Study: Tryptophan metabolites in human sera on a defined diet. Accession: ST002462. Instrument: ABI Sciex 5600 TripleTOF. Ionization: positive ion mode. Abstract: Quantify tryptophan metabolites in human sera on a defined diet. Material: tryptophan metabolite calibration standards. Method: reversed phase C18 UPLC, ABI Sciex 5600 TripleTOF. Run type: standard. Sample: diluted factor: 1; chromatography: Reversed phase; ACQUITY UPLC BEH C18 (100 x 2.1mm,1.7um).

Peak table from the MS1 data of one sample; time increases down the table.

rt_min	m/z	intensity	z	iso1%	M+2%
3.07	255.262	9.3e1	-	-	-
3.07	108.971	8.1e1	-	-	-
3.07	134.079	6.6e1	-	-	-
3.11	286.958	7.4e1	-	-	-
3.11	135.940	6.7e1	-	-	-
3.11	189.885	4.4e1	-	-	-
3.22	167.971	7.6e1	-	-	-
3.22	167.126	6.4e1	-	-	-
3.26	116.983	1.5e2	-	-	-
3.26	144.971	9.7e1	-	-	-
3.26	221.143	7.4e1	-	-	-
3.26	107.059	6.4e1	-	-	-
3.26	81.944	6.0e1	-	-	-
3.30	291.896	2.0e2	-	-	-
3.30	212.906	2.0e2	-	-	-
3.30	158.173	2.0e2	-	-	-
3.30	372.152	1.8e2	-	-	-
3.30	181.952	1.7e2	-	-	-
3.30	267.019	1.7e2	-	-	-
3.30	297.291	1.6e2	-	-	-
3.30	367.347	1.5e2	-	-	-
3.30	127.162	1.4e2	-	-	-
3.30	156.082	1.3e2	-	-	-
3.30	211.170	1.3e2	-	-	-
3.30	196.933	1.2e2	-	-	-
3.30	253.208	1.2e2	-	-	-
3.30	141.084	1.2e2	-	-	-
3.30	111.054	1.2e2	-	-	-
3.30	122.093	1.2e2	-	-	-
3.30	260.918	1.1e2	-	-	-
3.30	147.060	1.1e2	-	-	-
3.30	155.124	1.1e2	-	-	-
3.30	213.910	7.9e1	-	-	-
3.30	148.110	7.9e1	-	-	-
3.30	141.109	7.7e1	-	-	-
3.30	385.355	7.1e1	-	-	-
3.30	159.062	7.0e1	-	-	-
3.30	130.022	6.6e1	-	-	-
3.30	158.479	6.3e1	-	-	-
3.30	132.017	5.8e1	-	-	-
3.30	114.968	5.5e1	-	-	-
3.34	114.066	7.8e1	-	-	-
3.34	225.119	7.1e1	-	-	-
3.34	104.963	6.9e1	-	-	-
3.34	72.086	6.7e1	-	-	-
3.38	138.994	2.2e2	-	-	-
3.38	139.053	1.6e2	-	-	-
3.38	207.199	1.4e2	-	-	-
3.38	121.112	1.4e2	-	-	-
3.38	241.143	1.1e2	-	-	-
3.38	237.941	1.1e2	-	-	-
3.38	191.127	1.0e2	-	-	-
3.38	104.080	9.6e1	-	-	-
3.38	179.949	6.3e1	-	-	-
3.38	120.093	6.2e1	-	-	-
3.38	235.232	5.8e1	-	-	-
3.41	160.977	1.1e2	-	-	-
3.41	253.938	6.9e1	-	-	-
3.45	171.167	2.0e2	-	-	-
3.45	108.090	1.3e2	-	-	-
3.45	202.132	1.2e2	-	-	-
3.45	226.289	9.8e1	-	-	-
3.45	160.113	9.0e1	-	-	-
3.49	125.978	1.3e2	-	-	-
3.49	242.917	1.3e2	-	-	-
3.49	180.085	1.2e2	-	-	-
3.49	213.946	1.1e2	-	-	-
3.49	278.941	1.1e2	-	-	-
3.49	144.997	7.5e1	-	-	-
3.49	149.969	6.4e1	-	-	-
3.49	87.930	5.7e1	-	-	-
3.49	170.137	5.1e1	-	-	-
3.49	111.090	4.7e1	-	-	-
3.53	225.145	1.1e2	-	-	-
3.53	384.351	1.1e2	-	-	-
3.53	239.266	1.0e2	-	-	-
3.53	297.295	1.0e2	-	-	-
3.53	355.118	1.0e2	-	-	-
3.53	261.182	7.5e1	-	-	-
3.53	74.942	7.3e1	-	-	-
3.53	161.112	7.1e1	-	-	-
3.53	197.934	6.8e1	-	-	-
3.53	129.968	5.6e1	-	-	-
3.57	239.177	2.1e2	-	-	-
3.57	383.342	1.7e2	-	-	-
3.57	191.957	1.6e2	-	-	-
3.57	184.905	1.5e2	-	-	-
3.57	184.981	1.5e2	-	-	-
3.57	137.076	1.4e2	-	-	-
3.57	273.926	1.3e2	-	-	-
3.57	229.244	1.2e2	-	-	-
3.57	230.919	1.1e2	-	-	-
3.57	259.919	9.9e1	-	-	-
3.57	257.278	8.8e1	-	-	-
3.57	176.033	8.7e1	-	-	-
3.57	170.099	8.6e1	-	-	-
3.57	201.911	7.5e1	-	-	-
3.57	133.979	7.4e1	-	-	-
3.57	172.879	7.0e1	-	-	-
3.57	245.158	6.6e1	-	-	-
3.57	172.152	5.8e1	-	-	-
3.61	139.088	8.3e1	-	-	-
3.61	290.896	8.2e1	-	-	-
3.61	177.075	6.9e1	-	-	-
3.64	196.935	1.9e2	-	-	-
3.64	217.027	1.1e2	-	-	-
3.64	260.917	1.0e2	-	-	-
3.64	212.115	9.5e1	-	-	-
3.64	189.887	9.3e1	-	-	-
3.64	185.983	8.8e1	-	-	-
3.64	166.104	8.3e1	-	-	-
3.64	127.971	8.3e1	-	-	-
3.64	217.184	7.9e1	-	-	-
3.64	268.136	7.0e1	-	-	-
3.68	157.099	1.2e2	-	-	-
3.68	147.059	5.8e1	-	-	-
3.72	179.004	2.2e2	-	-	-
3.72	103.965	2.1e2	-	-	-
3.72	199.193	2.0e2	-	-	-
3.72	163.957	1.9e2	-	-	-
3.72	148.951	1.9e2	-	-	-
3.72	158.019	1.9e2	-	-	-
3.72	163.092	1.9e2	-	-	-
3.72	113.117	1.8e2	-	-	-
3.72	218.955	1.7e2	-	-	-
3.72	220.207	1.7e2	-	-	-
3.72	132.114	1.5e2	-	-	-
3.72	175.132	1.3e2	-	-	-
3.72	172.115	1.3e2	-	-	-
3.72	193.938	1.3e2	-	-	-
3.72	123.092	1.3e2	-	-	-
3.72	96.670	1.3e2	-	-	-
3.72	122.070	1.3e2	-	-	-
3.72	244.990	1.2e2	-	-	-
3.72	102.021	1.1e2	-	-	-
3.72	124.052	9.9e1	-	-	-
3.72	143.125	9.1e1	-	-	-
3.72	116.081	8.9e1	-	-	-
3.72	297.118	8.8e1	-	-	-
3.76	122.976	2.1e2	-	-	-
3.76	61.043	2.0e2	-	-	-
3.76	196.908	2.0e2	-	-	-
3.76	132.079	1.9e2	-	-	-
3.76	182.107	1.0e2	-	-	-
3.76	163.129	9.7e1	-	-	-
3.76	351.348	9.7e1	-	-	-
3.76	68.998	9.4e1	-	-	-
3.76	131.131	7.9e1	-	-	-
3.76	177.112	6.9e1	-	-	-
3.76	143.094	5.7e1	-	-	-
3.80	187.979	2.2e2	-	-	-
3.80	126.067	2.1e2	-	-	-
3.80	100.120	2.1e2	-	-	-
3.80	355.112	2.0e2	-	-	-
3.80	245.917	2.0e2	-	-	-
3.80	215.996	2.0e2	-	-	-
3.80	165.108	1.9e2	-	-	-
3.80	157.113	1.9e2	-	-	-
3.80	108.972	1.8e2	-	-	-
3.80	83.056	1.7e2	-	-	-
3.80	210.956	1.7e2	-	-	-
3.80	113.044	1.6e2	-	-	-
3.80	137.075	1.6e2	-	-	-
3.80	271.297	1.5e2	-	-	-
3.80	281.089	1.3e2	-	-	-
3.80	107.097	1.3e2	-	-	-
3.80	197.984	1.3e2	-	-	-
3.80	188.113	1.3e2	-	-	-
3.80	186.134	1.3e2	-	-	-
3.80	142.003	1.3e2	-	-	-
3.80	445.180	1.3e2	-	-	-
3.80	109.038	1.3e2	-	-	-
3.80	127.088	1.2e2	-	-	-
3.80	151.127	1.2e2	-	-	-
3.80	53.942	1.1e2	-	-	-
3.80	185.006	1.1e2	-	-	-
3.80	156.118	1.1e2	-	-	-
3.80	135.057	1.1e2	-	-	-
3.80	178.142	1.1e2	-	-	-
3.80	141.107	1.0e2	-	-	-
3.80	74.066	1.0e2	-	-	-
3.80	113.988	1.0e2	-	-	-
3.80	109.074	9.8e1	-	-	-
3.80	223.086	8.0e1	-	-	-
3.80	123.129	6.7e1	-	-	-
3.80	255.263	6.4e1	-	-	-
3.80	134.083	6.2e1	-	-	-
3.80	136.124	4.7e1	-	-	-
3.84	221.180	1.1e2	-	-	-
3.84	120.091	5.6e1	-	-	-
3.87	137.109	7.3e1	-	-	-
3.87	331.930	5.4e1	-	-	-
3.87	150.143	3.8e1	-	-	-
3.91	265.898	7.7e1	-	-	-
3.91	160.018	4.9e1	-	-	-
3.95	139.978	1.1e2	-	-	-
3.95	201.095	5.3e1	-	-	-
3.95	160.150	4.2e1	-	-	-
3.99	209.103	9.1e1	-	-	-
3.99	123.130	9.0e1	-	-	-
3.99	179.090	8.4e1	-	-	-
3.99	185.114	8.1e1	-	-	-
3.99	167.124	6.4e1	-	-	-
3.99	142.062	6.1e1	-	-	-
4.03	165.078	9.5e1	-	-	-
4.07	147.038	8.0e1	-	-	-
4.07	177.001	6.2e1	-	-	-
4.18	121.076	7.7e1	-	-	-
4.18	215.915	7.2e1	-	-	-
4.18	183.123	7.2e1	-	-	-
4.18	177.074	5.2e1	-	-	-
4.18	239.172	5.2e1	-	-	-
4.22	144.973	2.1e2	-	-	-
4.22	143.049	2.1e2	-	-	-
4.22	192.969	2.0e2	-	-	-
4.22	138.001	2.0e2	-	-	-
4.22	158.170	2.0e2	-	-	-
4.22	181.953	2.0e2	-	-	-
4.22	102.100	1.7e2	-	-	-
4.22	155.100	1.7e2	-	-	-
4.22	181.142	1.3e2	-	-	-
4.22	236.201	1.3e2	-	-	-
4.22	86.104	1.3e2	-	-	-
4.22	132.975	1.3e2	-	-	-
4.22	209.139	1.2e2	-	-	-
4.22	165.108	1.2e2	-	-	-
4.22	127.971	1.1e2	-	-	-
4.22	125.071	9.6e1	-	-	-
4.22	101.070	9.3e1	-	-	-
4.22	82.020	8.9e1	-	-	-
4.22	188.076	8.4e1	-	-	-
4.22	129.966	8.4e1	-	-	-
4.22	151.091	6.0e1	-	-	-
4.26	237.969	9.6e1	-	-	-
4.26	270.310	8.5e1	-	-	-
4.26	413.319	7.9e1	-	-	-
4.26	242.284	7.0e1	-	-	-
4.26	137.977	6.7e1	-	-	-
4.26	179.094	5.9e1	-	-	-
4.26	219.922	5.5e1	-	-	-
4.26	145.047	4.5e1	-	-	-
4.26	185.209	3.9e1	-	-	-
4.30	290.896	1.4e2	-	-	-
4.30	147.967	7.0e1	-	-	-
4.30	207.128	6.4e1	-	-	-
4.30	223.195	4.6e1	-	-	-
4.37	197.981	1.4e2	-	-	-
4.37	221.178	9.6e1	-	-	-
4.37	195.140	9.0e1	-	-	-
4.37	166.104	9.0e1	-	-	-
4.37	202.130	7.9e1	-	-	-
4.37	224.095	5.8e1	-	-	-
4.37	130.018	4.7e1	-	-	-
4.41	258.130	1.4e2	-	-	-
4.41	98.068	9.0e1	-	-	-
4.45	384.350	2.1e2	-	-	-
4.45	116.981	2.0e2	-	-	-
4.45	354.364	2.0e2	-	-	-
4.45	465.505	1.8e2	-	-	-
4.45	464.503	1.8e2	-	-	-
4.45	121.113	1.8e2	-	-	-
4.45	99.956	1.7e2	-	-	-
4.45	191.127	1.7e2	-	-	-
4.45	160.979	1.4e2	-	-	-
4.45	171.099	1.4e2	-	-	-
4.45	214.920	1.2e2	-	-	-
4.45	111.092	1.1e2	-	-	-
4.45	200.096	1.0e2	-	-	-
4.45	229.245	9.7e1	-	-	-
4.45	213.909	9.4e1	-	-	-
4.45	150.041	9.4e1	-	-	-
4.45	206.972	9.3e1	-	-	-
4.45	253.987	9.0e1	-	-	-
4.45	239.265	8.7e1	-	-	-
4.45	135.940	8.4e1	-	-	-
4.45	191.100	8.3e1	-	-	-
4.45	95.981	8.3e1	-	-	-
4.45	160.111	8.1e1	-	-	-
4.45	215.114	7.1e1	-	-	-
4.45	217.185	6.5e1	-	-	-
4.45	129.114	6.4e1	-	-	-
4.45	100.052	5.6e1	-	-	-
4.45	136.126	4.7e1	-	-	-
4.45	117.066	4.4e1	-	-	-
4.45	102.064	4.1e1	-	-	-
4.49	71.054	4.5e1	-	-	-
4.53	144.115	1.8e2	-	-	-
4.53	131.130	1.0e2	-	-	-
4.56	355.116	1.3e2	-	-	-
4.56	120.093	8.9e1	-	-	-
4.56	100.120	7.8e1	-	-	-
4.56	118.973	7.6e1	-	-	-
4.56	108.971	7.6e1	-	-	-
4.56	179.004	5.7e1	-	-	-
4.56	108.054	5.7e1	-	-	-
4.56	81.058	5.3e1	-	-	-
4.56	107.094	4.9e1	-	-	-
4.56	105.079	4.0e1	-	-	-
4.60	174.000	2.1e2	-	-	-
4.60	85.948	2.1e2	-	-	-
4.60	145.062	1.8e2	-	-	-
4.60	84.051	1.6e2	-	-	-
4.60	187.012	1.6e2	-	-	-
4.60	121.112	1.3e2	-	-	-
4.60	130.098	1.2e2	-	-	-
4.60	105.964	1.1e2	-	-	-
4.60	53.941	9.1e1	-	-	-
4.60	145.051	8.2e1	-	-	-
4.60	95.057	6.6e1	-	-	-
4.64	108.090	1.9e2	-	-	-
4.64	148.948	1.4e2	-	-	-
4.64	138.993	1.4e2	-	-	-
4.64	188.113	1.3e2	-	-	-
4.64	327.121	1.1e2	-	-	-
4.64	351.351	1.1e2	-	-	-
4.64	158.134	1.1e2	-	-	-
4.64	176.994	1.1e2	-	-	-
4.64	212.117	1.1e2	-	-	-
4.64	153.143	1.0e2	-	-	-
4.64	162.990	9.5e1	-	-	-
4.64	190.128	9.0e1	-	-	-
4.64	122.092	8.8e1	-	-	-
4.64	133.042	8.4e1	-	-	-
4.64	140.975	5.8e1	-	-	-
4.64	107.059	5.1e1	-	-	-
4.68	131.943	8.0e1	-	-	-
4.68	56.015	4.5e1	-	-	-
4.68	70.946	4.1e1	-	-	-
4.72	187.978	1.5e2	-	-	-
4.72	225.934	1.1e2	-	-	-
4.72	219.923	1.1e2	-	-	-
4.72	271.295	1.0e2	-	-	-
4.72	186.132	8.3e1	-	-	-
4.76	241.911	7.4e1	-	-	-
4.76	132.115	4.6e1	-	-	-
4.83	177.080	6.9e1	-	-	-
4.87	182.981	1.9e2	-	-	-
4.87	215.920	1.3e2	-	-	-
4.87	152.086	1.3e2	-	-	-
4.87	195.971	9.3e1	-	-	-
4.87	186.005	9.2e1	-	-	-
4.87	179.126	8.4e1	-	-	-
4.87	253.983	7.7e1	-	-	-
4.87	257.277	6.0e1	-	-	-
4.87	129.967	5.8e1	-	-	-
4.87	137.111	5.8e1	-	-	-
4.87	373.146	4.6e1	-	-	-
4.91	138.997	1.4e2	-	-	-
4.91	77.947	5.6e1	-	-	-
4.91	160.114	4.9e1	-	-	-
4.95	155.122	8.5e1	-	-	-
4.99	213.135	1.2e2	-	-	-
4.99	141.999	1.1e2	-	-	-
4.99	183.124	1.1e2	-	-	-
4.99	165.083	1.1e2	-	-	-
4.99	180.086	8.8e1	-	-	-
4.99	123.129	7.3e1	-	-	-
4.99	52.008	6.6e1	-	-	-
4.99	202.129	6.3e1	-	-	-
5.02	87.951	1.9e2	-	-	-
5.02	217.027	1.9e2	-	-	-
5.02	96.670	1.7e2	-	-	-
5.02	155.987	1.7e2	-	-	-
5.02	341.137	1.7e2	-	-	-
5.02	260.918	1.7e2	-	-	-
5.02	239.115	1.6e2	-	-	-
5.02	184.982	1.6e2	-	-	-
5.02	139.977	1.5e2	-	-	-
5.02	181.103	1.5e2	-	-	-
5.02	225.283	1.5e2	-	-	-
5.02	127.968	1.5e2	-	-	-
5.02	215.996	1.5e2	-	-	-
5.02	146.947	1.3e2	-	-	-
5.02	83.056	1.2e2	-	-	-
5.02	172.116	1.2e2	-	-	-
5.02	172.880	1.1e2	-	-	-
5.02	141.083	1.1e2	-	-	-
5.02	234.122	1.0e2	-	-	-
5.02	175.055	9.7e1	-	-	-
5.02	93.077	9.5e1	-	-	-
5.02	235.124	8.8e1	-	-	-
5.02	367.348	8.6e1	-	-	-
5.02	108.971	8.5e1	-	-	-
5.02	185.212	8.4e1	-	-	-
5.02	85.034	8.3e1	-	-	-
5.02	258.131	7.2e1	-	-	-
5.02	207.197	7.1e1	-	-	-
5.02	119.098	6.7e1	-	-	-
5.02	135.094	6.7e1	-	-	-
5.02	87.050	6.6e1	-	-	-
5.02	132.015	6.6e1	-	-	-
5.02	173.979	6.5e1	-	-	-
5.02	237.965	6.3e1	-	-	-
5.02	137.977	6.3e1	-	-	-
5.02	227.165	6.2e1	-	-	-
5.02	143.122	5.9e1	-	-	-
5.02	153.142	5.5e1	-	-	-
5.02	121.076	5.4e1	-	-	-
5.06	84.003	2.1e2	-	-	-
5.06	61.011	1.5e2	-	-	-
